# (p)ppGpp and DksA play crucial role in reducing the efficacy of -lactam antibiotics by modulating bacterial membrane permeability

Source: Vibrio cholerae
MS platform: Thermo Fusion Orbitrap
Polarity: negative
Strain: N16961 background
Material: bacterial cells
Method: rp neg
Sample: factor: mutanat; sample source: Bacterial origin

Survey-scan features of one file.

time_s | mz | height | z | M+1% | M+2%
132 | 99.0086 | 3.3e4 | - | - | -
132 | 201.9969 | 3.2e4 | - | - | -
132 | 206.9887 | 2.6e4 | - | - | -
132 | 216.9442 | 1.2e4 | - | - | -
132 | 311.9244 | 1.2e4 | - | - | -
132 | 174.9779 | 1.2e4 | - | - | -
132 | 233.9470 | 1.0e4 | - | - | -
132 | 279.8574 | 1.0e4 | - | - | -
132 | 274.9763 | 9.6e3 | - | - | -
132 | 226.0156 | 9.3e3 | - | - | -
132 | 223.9790 | 8.5e3 | - | - | -
132 | 204.9935 | 8.4e3 | - | - | -
132 | 236.0039 | 8.0e3 | - | - | -
132 | 232.9885 | 7.4e3 | - | - | -
132 | 200.9718 | 7.2e3 | - | - | -
132 | 251.9131 | 7.1e3 | - | - | -
132 | 329.9295 | 7.0e3 | - | - | -
132 | 186.8976 | 4.9e3 | - | - | -
132 | 159.8938 | 4.8e3 | - | - | -
132 | 235.9088 | 4.1e3 | - | - | -
132 | 157.8629 | 4.0e3 | - | - | -
132 | 223.9022 | 3.9e3 | - | - | -
132 | 104.9281 | 3.3e3 | - | - | -
132 | 179.8418 | 2.6e3 | - | - | -
134 | 256.8933 | 1.2e4 | - | - | -
134 | 144.0301 | 1.1e4 | - | - | -
134 | 219.0137 | 6.6e3 | - | - | -
134 | 350.8585 | 6.3e3 | - | - | -
134 | 298.0701 | 4.7e3 | - | - | -
134 | 212.8847 | 3.8e3 | - | - | -
134 | 197.8522 | 3.1e3 | - | - | -
136 | 134.0471 | 2.7e4 | - | - | -
136 | 308.0989 | 2.0e4 | - | - | -
136 | 112.9991 | 1.7e4 | - | - | -
136 | 143.9353 | 1.3e4 | - | - | -
136 | 325.0890 | 8.3e3 | - | - | -
136 | 219.8627 | 7.7e3 | - | - | -
136 | 126.0559 | 7.2e3 | - | - | -
136 | 262.0934 | 6.7e3 | - | - | -
136 | 155.0349 | 6.1e3 | - | - | -
136 | 100.0038 | 6.0e3 | - | - | -
136 | 342.0961 | 4.8e3 | - | - | -
136 | 511.7926 | 4.6e3 | - | - | -
136 | 291.8837 | 4.3e3 | - | - | -
136 | 324.9428 | 4.3e3 | - | - | -
136 | 243.9563 | 3.2e3 | - | - | -
136 | 309.8703 | 3.0e3 | - | - | -
136 | 235.9605 | 2.8e3 | - | - | -
138 | 352.8538 | 3.1e4 | - | - | -
138 | 389.0792 | 8.0e3 | - | - | -
138 | 320.9039 | 7.3e3 | - | - | -
138 | 421.8836 | 7.0e3 | - | - | -
138 | 211.9145 | 5.3e3 | - | - | -
138 | 369.8439 | 4.3e3 | - | - | -
138 | 403.8787 | 4.3e3 | - | - | -
138 | 357.8730 | 3.9e3 | - | - | -
138 | 393.8498 | 3.4e3 | - | - | -
138 | 437.8316 | 3.0e3 | - | - | -
138 | 395.9087 | 2.7e3 | - | - | -
139 | 233.9309 | 3.5e4 | - | - | -
139 | 228.9603 | 2.3e4 | - | - | -
139 | 353.8962 | 1.5e4 | - | - | -
139 | 140.9859 | 1.2e4 | - | - | -
139 | 136.8630 | 1.1e4 | - | - | -
139 | 91.0116 | 1.0e4 | - | - | -
139 | 375.8436 | 5.9e3 | - | - | -
139 | 343.8938 | 5.2e3 | - | - | -
139 | 361.8725 | 5.2e3 | - | - | -
139 | 213.8732 | 4.4e3 | - | - | -
139 | 220.8453 | 4.2e3 | - | - | -
139 | 327.8774 | 4.1e3 | - | - | -
139 | 225.9267 | 4.0e3 | - | - | -
139 | 278.8534 | 4.0e3 | - | - | -
139 | 126.8808 | 3.8e3 | - | - | -
139 | 309.8797 | 3.4e3 | - | - | -
139 | 385.8679 | 3.3e3 | - | - | -
139 | 365.8491 | 3.3e3 | - | - | -
139 | 190.8883 | 3.3e3 | - | - | -
139 | 188.9419 | 3.0e3 | - | - | -
139 | 359.8712 | 2.8e3 | - | - | -
141 | 134.8660 | 1.3e4 | - | - | -
141 | 88.9879 | 1.2e4 | - | - | -
141 | 196.9438 | 5.5e3 | - | - | -
141 | 124.0402 | 4.8e3 | - | - | -
141 | 218.8759 | 4.4e3 | - | - | -
141 | 192.9589 | 3.9e3 | - | - | -
141 | 191.9318 | 2.9e3 | - | - | -
143 | 132.8677 | 3.6e4 | - | - | -
143 | 218.0670 | 1.3e4 | - | - | -
143 | 162.8933 | 8.7e3 | - | - | -
143 | 392.9766 | 8.5e3 | - | - | -
143 | 173.5498 | 6.0e3 | - | - | -
143 | 265.0444 | 6.0e3 | - | - | -
143 | 130.9440 | 3.4e3 | - | - | -
143 | 246.8865 | 2.9e3 | - | - | -
143 | 201.1133 | 2.7e3 | - | - | -
145 | 324.9892 | 2.0e4 | - | - | -
145 | 316.0416 | 1.6e4 | - | - | -
145 | 238.0253 | 9.5e3 | - | - | -
145 | 325.9971 | 9.0e3 | - | - | -
145 | 370.9948 | 8.8e3 | - | - | -
145 | 384.0291 | 7.6e3 | - | - | -
145 | 383.1227 | 5.5e3 | - | - | -
145 | 438.5841 | 3.6e3 | - | - | -
146 | 523.0532 | 7.2e3 | - | - | -
146 | 310.0247 | 4.6e3 | - | - | -
148 | 319.0785 | 2.4e4 | - | - | -
148 | 200.0565 | 2.2e4 | - | - | -
148 | 341.0392 | 2.0e4 | - | - | -
148 | 215.0198 | 1.8e4 | - | - | -
148 | 307.0554 | 1.8e4 | - | - | -
148 | 290.0651 | 1.5e4 | - | - | -
148 | 301.0211 | 1.4e4 | - | - | -
148 | 383.9906 | 1.1e4 | - | - | -
148 | 404.9750 | 1.1e4 | - | - | -
148 | 424.1366 | 1.1e4 | - | - | -
148 | 344.9876 | 8.4e3 | - | - | -
148 | 140.0352 | 7.3e3 | - | - | -
148 | 487.1322 | 6.8e3 | - | - | -
148 | 445.9436 | 6.7e3 | - | - | -
148 | 347.0265 | 6.0e3 | - | - | -
148 | 243.0152 | 5.9e3 | - | - | -
148 | 401.0193 | 4.9e3 | - | - | -
148 | 289.0077 | 4.5e3 | - | - | -
148 | 427.0186 | 4.3e3 | - | - | -
150 | 359.0315 | 2.9e4 | - | - | -
150 | 377.9561 | 2.7e4 | 1 | 10 | 33
150 | 360.9984 | 2.5e4 | - | - | -
150 | 342.9873 | 2.0e4 | - | - | -
150 | 244.0595 | 2.0e4 | - | - | -
150 | 341.0299 | 1.9e4 | - | - | -
150 | 275.0101 | 1.9e4 | - | - | -
150 | 333.0319 | 1.7e4 | - | - | -
150 | 110.0246 | 1.7e4 | - | - | -
150 | 477.9543 | 1.5e4 | - | - | -
150 | 369.0085 | 1.5e4 | - | - | -
150 | 540.0435 | 1.5e4 | - | - | -
150 | 328.0401 | 1.4e4 | - | - | -
150 | 327.0237 | 1.4e4 | - | - | -
150 | 333.0942 | 9.8e3 | - | - | -
150 | 357.0428 | 9.6e3 | - | - | -
150 | 472.9627 | 9.2e3 | - | - | -
150 | 390.9929 | 8.5e3 | - | - | -
150 | 608.0314 | 7.7e3 | - | - | -
150 | 409.0140 | 7.6e3 | - | - | -
150 | 395.0113 | 7.1e3 | - | - | -
150 | 385.9896 | 6.9e3 | - | - | -
150 | 152.0351 | 6.8e3 | - | - | -
150 | 473.0740 | 6.5e3 | - | - | -
150 | 373.0204 | 5.7e3 | - | - | -
150 | 280.0361 | 4.2e3 | - | - | -
150 | 303.0181 | 3.9e3 | - | - | -
150 | 153.0304 | 3.7e3 | - | - | -
150 | 95.0249 | 3.4e3 | - | - | -
150 | 447.0248 | 3.4e3 | - | - | -
152 | 455.9724 | 3.1e4 | 1 | 13 | -
152 | 403.9040 | 2.3e4 | - | - | -
152 | 437.9674 | 1.9e4 | - | - | -
152 | 396.0276 | 1.2e4 | - | - | -
152 | 331.0366 | 1.1e4 | - | - | -
152 | 410.9748 | 8.1e3 | - | - | -
152 | 190.0179 | 6.5e3 | - | - | -
152 | 545.9418 | 5.6e3 | - | - | -
152 | 451.9780 | 4.6e3 | - | - | -
152 | 371.9212 | 4.3e3 | - | - | -
152 | 88.0120 | 3.5e3 | - | - | -
152 | 127.0015 | 3.3e3 | - | - | -
152 | 269.2124 | 2.7e3 | - | - | -
154 | 405.9011 | 2.0e4 | - | - | -
154 | 427.9385 | 6.2e3 | - | - | -
154 | 407.8982 | 5.7e3 | - | - | -
154 | 385.9986 | 5.3e3 | - | - | -
154 | 387.8760 | 2.4e3 | - | - | -
155 | 197.8522 | 4.3e3 | - | - | -
157 | 136.8629 | 8.8e3 | - | - | -
157 | 375.8437 | 5.3e3 | - | - | -
157 | 170.9442 | 5.1e3 | - | - | -
157 | 327.9212 | 4.5e3 | - | - | -
157 | 180.9820 | 3.0e3 | - | - | -
159 | 150.9827 | 1.7e4 | - | - | -
159 | 90.9930 | 1.7e4 | - | - | -
159 | 292.9090 | 8.2e3 | - | - | -
159 | 357.8730 | 4.8e3 | - | - | -
159 | 342.8251 | 4.4e3 | - | - | -
159 | 180.0527 | 4.3e3 | - | - | -
159 | 209.0043 | 3.9e3 | - | - | -
159 | 316.8748 | 3.9e3 | - | - | -
159 | 179.0349 | 3.2e3 | - | - | -
159 | 366.8701 | 3.0e3 | - | - | -
159 | 107.9936 | 2.8e3 | - | - | -
161 | 132.8677 | 3.4e4 | - | - | -
161 | 91.0140 | 1.7e4 | - | - | -
161 | 217.1194 | 1.1e4 | - | - | -
161 | 91.2348 | 5.9e3 | - | - | -
161 | 263.0709 | 4.0e3 | - | - | -
161 | 369.8440 | 4.0e3 | - | - | -
161 | 291.8652 | 3.4e3 | - | - | -
162 | 134.0471 | 3.0e4 | - | - | -
162 | 456.9903 | 8.9e3 | - | - | -
162 | 292.0003 | 5.7e3 | - | - | -
162 | 404.1314 | 5.2e3 | - | - | -
162 | 223.9019 | 4.4e3 | - | - | -
162 | 393.8498 | 2.5e3 | - | - | -
164 | 321.0155 | 2.3e4 | - | - | -
164 | 276.0177 | 1.8e4 | - | - | -
164 | 90.9925 | 1.5e4 | - | - | -
164 | 121.9439 | 1.3e4 | - | - | -
164 | 342.9974 | 1.3e4 | - | - | -
164 | 278.0182 | 1.2e4 | - | - | -
164 | 389.0030 | 1.1e4 | - | - | -
164 | 136.8628 | 9.1e3 | - | - | -
164 | 207.9761 | 7.1e3 | - | - | -
164 | 223.9630 | 5.9e3 | - | - | -
164 | 244.9856 | 4.7e3 | - | - | -
164 | 324.9428 | 4.4e3 | - | - | -
164 | 94.9948 | 4.3e3 | - | - | -
164 | 346.0057 | 3.8e3 | - | - | -
164 | 165.8943 | 2.8e3 | - | - | -
164 | 300.9024 | 2.7e3 | - | - | -
164 | 232.9446 | 2.6e3 | - | - | -
166 | 220.1469 | 7.3e3 | - | - | -
166 | 130.0872 | 5.6e3 | - | - | -
166 | 179.9811 | 5.4e3 | - | - | -
166 | 153.8684 | 4.2e3 | - | - | -
166 | 313.9379 | 4.2e3 | - | - | -
166 | 286.9084 | 4.1e3 | - | - | -
166 | 213.8831 | 3.9e3 | - | - | -
166 | 181.9376 | 3.8e3 | - | - | -
166 | 334.8803 | 3.8e3 | - | - | -
166 | 261.8134 | 3.3e3 | - | - | -
166 | 360.0716 | 2.8e3 | - | - | -
168 | 200.0565 | 2.9e4 | - | - | -
168 | 146.9232 | 2.7e4 | - | - | -
168 | 245.1144 | 5.4e3 | - | - | -
168 | 146.9340 | 4.5e3 | - | - | -
168 | 258.1461 | 4.5e3 | - | - | -
168 | 118.9324 | 4.1e3 | - | - | -
168 | 638.0312 | 2.4e3 | - | - | -
169 | 232.8588 | 6.6e3 | - | - | -
169 | 229.0831 | 5.9e3 | - | - | -
169 | 189.8706 | 5.7e3 | - | - | -
169 | 224.8270 | 5.4e3 | - | - | -
169 | 464.0983 | 5.0e3 | - | - | -
169 | 244.8846 | 4.4e3 | - | - | -
169 | 156.8947 | 4.1e3 | - | - | -
169 | 156.0665 | 3.3e3 | - | - | -
169 | 187.8888 | 2.8e3 | - | - | -
169 | 220.8452 | 2.8e3 | - | - | -
171 | 321.0495 | 1.3e4 | - | - | -
171 | 297.0858 | 1.2e4 | - | - | -
171 | 114.9897 | 6.7e3 | - | - | -
171 | 231.1351 | 6.6e3 | - | - | -
171 | 282.8413 | 5.5e3 | - | - | -
171 | 157.8629 | 3.8e3 | - | - | -
171 | 209.9269 | 3.7e3 | - | - | -
171 | 191.9304 | 3.2e3 | - | - | -
171 | 297.8619 | 2.8e3 | - | - | -
173 | 197.8079 | 3.4e4 | - | - | -
173 | 116.0351 | 3.0e4 | - | - | -
173 | 195.8108 | 2.5e4 | - | - | -
173 | 613.1397 | 1.2e4 | - | - | -
173 | 222.8299 | 4.2e3 | - | - | -
173 | 391.8881 | 3.8e3 | - | - | -
173 | 141.0191 | 3.4e3 | - | - | -
173 | 342.9480 | 3.3e3 | - | - | -
173 | 136.0403 | 2.2e3 | - | - | -
175 | 136.8630 | 1.2e4 | - | - | -
175 | 174.0229 | 1.1e4 | - | - | -
175 | 347.0475 | 1.1e4 | - | - | -
175 | 242.0105 | 9.0e3 | - | - | -
175 | 357.0034 | 5.0e3 | - | - | -
175 | 297.9008 | 4.8e3 | - | - | -
175 | 259.0009 | 4.4e3 | - | - | -
175 | 258.0753 | 4.2e3 | - | - | -
175 | 158.8466 | 4.2e3 | - | - | -
175 | 322.8868 | 3.4e3 | - | - | -
175 | 327.8772 | 3.2e3 | - | - | -
175 | 446.9062 | 3.1e3 | - | - | -
175 | 163.9135 | 2.7e3 | - | - | -
177 | 279.0600 | 2.8e4 | - | - | -
177 | 325.0655 | 1.5e4 | - | - | -
177 | 239.0674 | 1.2e4 | - | - | -
177 | 122.8940 | 6.0e3 | - | - | -
177 | 311.8520 | 4.1e3 | - | - | -
177 | 415.0352 | 3.3e3 | - | - | -
177 | 437.8487 | 3.2e3 | - | - | -
177 | 292.8700 | 2.9e3 | - | - | -
178 | 201.0381 | 1.9e4 | - | - | -
178 | 103.0399 | 1.5e4 | - | - | -
178 | 218.0283 | 1.1e4 | - | - | -
178 | 460.8558 | 6.4e3 | - | - | -
178 | 330.8994 | 4.1e3 | - | - | -
178 | 266.8509 | 4.0e3 | - | - | -
178 | 257.9549 | 3.4e3 | - | - | -
178 | 118.9323 | 3.2e3 | - | - | -
178 | 188.9419 | 3.1e3 | - | - | -
180 | 115.0399 | 2.2e4 | - | - | -
180 | 245.8950 | 1.8e4 | - | - | -
180 | 205.0354 | 1.0e4 | - | - | -
180 | 342.0557 | 9.7e3 | - | - | -
180 | 355.9951 | 7.0e3 | - | - | -
180 | 167.8366 | 7.0e3 | - | - | -
180 | 315.0369 | 5.6e3 | - | - | -
180 | 250.9211 | 4.1e3 | - | - | -
180 | 364.0376 | 3.9e3 | - | - | -
180 | 185.1183 | 3.4e3 | - | - | -
180 | 186.9340 | 3.0e3 | - | - | -
180 | 88.0120 | 2.9e3 | - | - | -
180 | 118.9924 | 2.7e3 | - | - | -
182 | 252.9968 | 1.0e4 | - | - | -
182 | 261.8925 | 9.1e3 | - | - | -
182 | 350.0761 | 8.5e3 | - | - | -
182 | 215.8869 | 7.1e3 | - | - | -
182 | 281.9502 | 6.6e3 | - | - | -
182 | 217.8839 | 4.4e3 | - | - | -
182 | 188.8614 | 4.1e3 | - | - | -
182 | 191.9314 | 4.0e3 | - | - | -
182 | 359.8712 | 3.4e3 | - | - | -
182 | 363.8930 | 3.2e3 | - | - | -
182 | 374.9067 | 3.0e3 | - | - | -
184 | 633.1270 | 2.5e4 | 1 | 32 | -
184 | 655.1090 | 9.1e3 | - | - | -
184 | 664.0565 | 8.1e3 | - | - | -
184 | 162.0420 | 7.0e3 | - | - | -
184 | 376.0666 | 5.2e3 | - | - | -
184 | 343.8674 | 5.0e3 | - | - | -
184 | 90.7737 | 4.4e3 | - | - | -
184 | 365.8493 | 4.2e3 | - | - | -
184 | 196.9218 | 2.9e3 | - | - | -
185 | 325.9012 | 8.2e3 | - | - | -
185 | 183.9131 | 4.5e3 | - | - | -
185 | 343.9062 | 4.3e3 | - | - | -
185 | 246.0621 | 4.3e3 | - | - | -
185 | 106.9435 | 3.8e3 | - | - | -
185 | 94.9948 | 3.8e3 | - | - | -
185 | 169.0869 | 3.2e3 | - | - | -
187 | 209.9491 | 1.1e4 | - | - | -
187 | 210.9497 | 9.9e3 | - | - | -
187 | 119.9074 | 8.5e3 | - | - | -
187 | 311.1000 | 7.5e3 | - | - | -
187 | 234.8558 | 5.2e3 | - | - | -
187 | 95.0249 | 2.9e3 | - | - | -
187 | 509.7964 | 2.8e3 | - | - | -
189 | 91.0142 | 1.7e4 | - | - | -
189 | 388.8914 | 7.1e3 | - | - | -
189 | 320.8865 | 5.7e3 | - | - | -
189 | 203.8444 | 5.0e3 | - | - | -
189 | 507.8760 | 4.3e3 | - | - | -
189 | 201.8021 | 4.0e3 | - | - | -
189 | 174.8871 | 3.9e3 | - | - | -
189 | 124.8944 | 3.7e3 | - | - | -
189 | 139.0035 | 3.5e3 | - | - | -
189 | 278.8534 | 3.1e3 | - | - | -
191 | 161.0454 | 2.0e4 | - | - | -
191 | 218.0493 | 1.8e4 | - | - | -
191 | 199.0724 | 6.5e3 | - | - | -
191 | 257.0304 | 5.0e3 | - | - | -
191 | 174.0593 | 4.5e3 | - | - | -
191 | 179.0349 | 3.5e3 | - | - | -
192 | 134.0471 | 3.1e4 | - | - | -
192 | 76.0119 | 6.4e3 | - | - | -
192 | 218.0671 | 5.8e3 | - | - | -
192 | 211.9145 | 5.2e3 | - | - | -
194 | 242.9437 | 3.3e4 | - | - | -
194 | 209.8338 | 1.6e4 | - | - | -
194 | 337.0445 | 6.8e3 | - | - | -
194 | 446.9060 | 5.2e3 | - | - | -
194 | 377.8437 | 4.4e3 | - | - | -
194 | 170.9436 | 4.2e3 | - | - | -
194 | 433.8369 | 3.9e3 | - | - | -
194 | 520.9105 | 3.0e3 | - | - | -
194 | 220.8452 | 3.0e3 | - | - | -
194 | 368.9995 | 3.0e3 | - | - | -
196 | 161.8497 | 8.2e3 | - | - | -
196 | 147.9628 | 6.6e3 | - | - | -
196 | 186.9295 | 5.6e3 | - | - | -
196 | 511.8530 | 4.5e3 | - | - | -
196 | 159.8937 | 3.9e3 | - | - | -
196 | 322.8868 | 3.6e3 | - | - | -
196 | 111.0086 | 3.1e3 | - | - | -
196 | 368.8900 | 2.7e3 | - | - | -
196 | 638.0316 | 2.4e3 | - | - | -
198 | 267.8481 | 3.3e4 | - | - | -
198 | 488.8289 | 5.6e3 | - | - | -
198 | 323.9094 | 5.2e3 | - | - | -
198 | 334.8802 | 4.1e3 | - | - | -
198 | 159.9862 | 3.4e3 | - | - | -
198 | 247.8850 | 3.3e3 | - | - | -
198 | 443.8311 | 3.3e3 | - | - | -
200 | 258.9161 | 1.8e4 | - | - | -
200 | 125.0355 | 1.3e4 | - | - | -
200 | 163.8468 | 7.9e3 | - | - | -
200 | 362.9411 | 4.7e3 | - | - | -
200 | 263.8558 | 3.9e3 | - | - | -
200 | 214.8925 | 3.3e3 | - | - | -
200 | 324.8463 | 3.2e3 | - | - | -
200 | 410.8125 | 3.1e3 | - | - | -
200 | 324.8589 | 2.6e3 | - | - | -
201 | 443.8656 | 8.9e3 | - | - | -
201 | 201.9061 | 8.0e3 | - | - | -
